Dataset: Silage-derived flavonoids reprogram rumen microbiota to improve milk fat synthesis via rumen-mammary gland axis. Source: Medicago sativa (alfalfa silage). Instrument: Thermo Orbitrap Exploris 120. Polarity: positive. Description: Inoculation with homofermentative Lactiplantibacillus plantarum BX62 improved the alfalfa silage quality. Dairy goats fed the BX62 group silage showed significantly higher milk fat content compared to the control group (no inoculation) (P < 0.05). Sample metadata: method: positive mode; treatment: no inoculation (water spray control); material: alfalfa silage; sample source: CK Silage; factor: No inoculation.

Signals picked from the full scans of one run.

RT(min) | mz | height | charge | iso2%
4.09 | 358.2575 | 1.6e6 | - | -
4.09 | 406.3312 | 1.6e6 | - | -
4.09 | 411.3081 | 1.5e6 | 1 | -
4.10 | 358.2947 | 6.8e6 | 1 | -
4.10 | 314.3415 | 4.9e6 | 1 | -
4.10 | 410.2507 | 3.4e6 | 1 | -
4.10 | 380.2762 | 3.3e6 | 1 | -
4.10 | 436.3171 | 2.1e6 | - | -
4.10 | 599.3553 | 2.0e6 | 1 | -
4.10 | 227.1638 | 1.9e6 | - | -
4.10 | 498.2824 | 1.9e6 | - | -
4.10 | 383.2192 | 1.4e6 | - | -
4.10 | 1059.4994 | 1.3e6 | 1 | -
4.10 | 851.4390 | 1.3e6 | 1 | -
4.10 | 594.3995 | 1.3e6 | - | -
4.10 | 619.4199 | 8.2e6 | 1 | -
4.10 | 425.3774 | 4.3e6 | 1 | -
4.10 | 362.2896 | 3.3e6 | 1 | -
4.10 | 391.2083 | 1.7e6 | - | -
4.10 | 390.2852 | 1.3e6 | - | -
4.11 | 677.4229 | 1.0e7 | 1 | 10
4.11 | 847.4075 | 5.7e6 | 1 | 20
4.11 | 282.2787 | 4.9e6 | 1 | -
4.11 | 672.4677 | 4.9e6 | 1 | -
4.11 | 221.1533 | 4.0e6 | 1 | -
4.11 | 443.3884 | 2.0e6 | 1 | -
4.11 | 211.1689 | 1.4e6 | - | -
4.12 | 471.3464 | 7.9e6 | 1 | -
4.12 | 301.2368 | 3.8e6 | 1 | -
4.12 | 253.1407 | 2.5e6 | - | -
4.12 | 453.3358 | 2.1e6 | - | -
4.12 | 261.2206 | 1.8e6 | - | -
4.12 | 231.1588 | 1.7e6 | - | -
4.12 | 400.3052 | 6.3e6 | 1 | -
4.12 | 336.2522 | 3.4e6 | 1 | -
4.12 | 249.1093 | 3.1e6 | - | -
4.12 | 191.1426 | 2.9e6 | - | -
4.12 | 233.1532 | 1.8e6 | - | -
4.12 | 632.5457 | 1.3e6 | - | -
4.13 | 241.1795 | 9.8e6 | 1 | -
